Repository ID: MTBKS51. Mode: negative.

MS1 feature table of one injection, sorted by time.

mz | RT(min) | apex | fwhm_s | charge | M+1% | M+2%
175.862 | 18.29 | 6.5e0 | 5 | - | - | -
352.855 | 18.31 | 2.4e1 | 5 | - | - | -
554.728 | 18.31 | 1.4e1 | 6 | - | - | -
118.943 | 18.31 | 4.5e0 | 4 | - | - | -
716.636 | 18.32 | 1.1e1 | 7 | - | - | -
147.940 | 18.32 | 7.1e0 | 3 | - | - | -
523.718 | 18.32 | 5.1e0 | 5 | - | - | -
206.969 | 18.32 | 1.8e1 | 3 | - | - | -
459.749 | 18.32 | 1.3e1 | 4 | - | - | -
504.717 | 18.33 | 8.1e0 | 4 | - | - | -
380.796 | 18.33 | 7.1e0 | 5 | - | - | -
333.810 | 18.33 | 6.1e0 | 7 | - | - | -
601.698 | 18.34 | 6.1e0 | 5 | - | - | -
160.897 | 18.35 | 1.2e1 | 5 | - | - | -
134.987 | 18.35 | 9.1e0 | 4 | - | - | -
496.784 | 18.35 | 6.1e0 | 4 | - | - | -
105.935 | 18.36 | 7.4e0 | 5 | - | - | -
498.787 | 18.36 | 5.1e0 | 5 | - | - | -
303.864 | 18.37 | 8.1e0 | 4 | - | - | -
103.951 | 18.37 | 5.6e0 | 7 | - | - | -
295.844 | 18.37 | 4.1e0 | 2 | - | - | -
114.944 | 18.38 | 8.1e0 | 5 | - | - | -
136.906 | 18.38 | 5.1e0 | 5 | - | - | -
191.933 | 18.38 | 5.1e0 | 3 | - | - | -
441.757 | 18.39 | 6.1e0 | 4 | - | - | -
538.696 | 18.39 | 4.3e0 | 5 | - | - | -
145.928 | 18.40 | 1.9e1 | 5 | - | - | -
270.863 | 18.40 | 7.1e0 | 5 | - | - | -
743.602 | 18.40 | 3.0e0 | 4 | - | - | -
440.737 | 18.41 | 3.0e0 | 3 | - | - | -
714.651 | 18.42 | 7.1e0 | 2 | - | - | -
576.657 | 18.42 | 5.4e0 | 3 | - | - | -
547.693 | 18.42 | 4.1e0 | 7 | - | - | -
175.873 | 18.42 | 4.1e0 | 2 | - | - | -
218.871 | 18.43 | 2.9e1 | 5 | - | - | -
262.857 | 18.43 | 2.7e1 | 6 | - | - | -
128.926 | 18.43 | 1.1e1 | 2 | - | - | -
104.928 | 18.43 | 6.8e0 | 4 | - | - | -
134.864 | 18.43 | 6.1e0 | 8 | - | - | -
132.905 | 18.43 | 3.0e0 | 4 | - | - | -
722.576 | 18.43 | 2.0e0 | 3 | - | - | -
530.662 | 18.43 | 2.0e0 | 3 | - | - | -
671.644 | 18.43 | 6.1e0 | 3 | - | - | -
135.900 | 18.44 | 3.0e0 | 4 | - | - | -
141.934 | 18.44 | 3.0e0 | 5 | - | - | -
129.932 | 18.44 | 3.0e0 | 4 | - | - | -
607.676 | 18.45 | 5.1e0 | 3 | - | - | -
230.874 | 18.45 | 3.0e0 | 5 | - | - | -
447.745 | 18.46 | 5.1e0 | 3 | - | - | -
156.891 | 18.47 | 1.1e1 | 4 | - | - | -
129.880 | 18.47 | 8.2e0 | 6 | - | - | -
136.924 | 18.47 | 3.0e0 | 5 | - | - | -
717.640 | 18.47 | 3.0e0 | 5 | - | - | -
594.705 | 18.47 | 2.0e0 | 4 | - | - | -
105.934 | 18.48 | 8.6e0 | 7 | - | - | -
150.918 | 18.48 | 8.2e0 | 8 | - | - | -
560.689 | 18.48 | 3.0e0 | 5 | - | - | -
263.867 | 18.49 | 3.3e1 | 9 | - | - | -
642.666 | 18.49 | 7.1e0 | 4 | - | - | -
673.629 | 18.49 | 4.1e0 | 2 | - | - | -
127.887 | 18.49 | 2.0e0 | 5 | - | - | -
540.690 | 18.49 | 3.0e0 | 6 | - | - | -
402.797 | 18.49 | 3.0e0 | 4 | - | - | -
422.744 | 18.50 | 4.4e0 | 4 | - | - | -
134.990 | 18.51 | 1.2e1 | 5 | - | - | -
340.834 | 18.51 | 4.1e0 | 5 | - | - | -
758.611 | 18.51 | 3.0e0 | 4 | - | - | -
162.893 | 18.52 | 1.9e1 | 6 | - | - | -
160.894 | 18.52 | 1.0e1 | 13 | - | - | -
101.945 | 18.52 | 5.9e0 | 4 | - | - | -
565.649 | 18.52 | 2.0e0 | 5 | - | - | -
206.972 | 18.53 | 1.9e1 | 5 | - | - | -
184.882 | 18.53 | 4.1e0 | 3 | - | - | -
334.788 | 18.54 | 8.1e0 | 6 | - | - | -
395.820 | 18.54 | 5.1e0 | 4 | - | - | -
189.865 | 18.54 | 5.1e0 | 5 | - | - | -
217.862 | 18.54 | 3.2e1 | 6 | - | - | -
218.868 | 18.54 | 1.7e1 | 2 | - | - | -
453.783 | 18.54 | 1.2e1 | 4 | - | - | -
134.985 | 18.54 | 1.1e1 | 3 | - | - | -
118.996 | 18.54 | 7.1e0 | 7 | - | - | -
101.938 | 18.54 | 6.1e0 | 5 | - | - | -
494.730 | 18.54 | 3.0e0 | 6 | - | - | -
467.780 | 18.55 | 7.9e0 | 5 | - | - | -
143.903 | 18.55 | 4.1e0 | 7 | - | - | -
252.836 | 18.55 | 4.1e0 | 6 | - | - | -
258.864 | 18.55 | 3.0e0 | 3 | - | - | -
146.939 | 18.56 | 3.3e1 | 31 | - | - | -
423.782 | 18.56 | 5.1e0 | 7 | - | - | -
175.878 | 18.57 | 6.1e0 | 4 | - | - | -
542.721 | 18.59 | 6.1e0 | 4 | - | - | -
307.858 | 18.60 | 1.9e1 | 6 | - | - | -
206.970 | 18.60 | 1.6e1 | 3 | - | - | -
115.922 | 18.60 | 6.1e0 | 8 | - | - | -
180.899 | 18.60 | 3.7e0 | 4 | - | - | -
440.840 | 18.60 | 3.0e0 | 2 | - | - | -
134.868 | 18.60 | 7.1e0 | 5 | - | - | -
468.714 | 18.60 | 3.0e0 | 4 | - | - | -
557.686 | 18.60 | 3.0e0 | 4 | - | - | -
451.761 | 18.61 | 4.1e0 | 6 | - | - | -
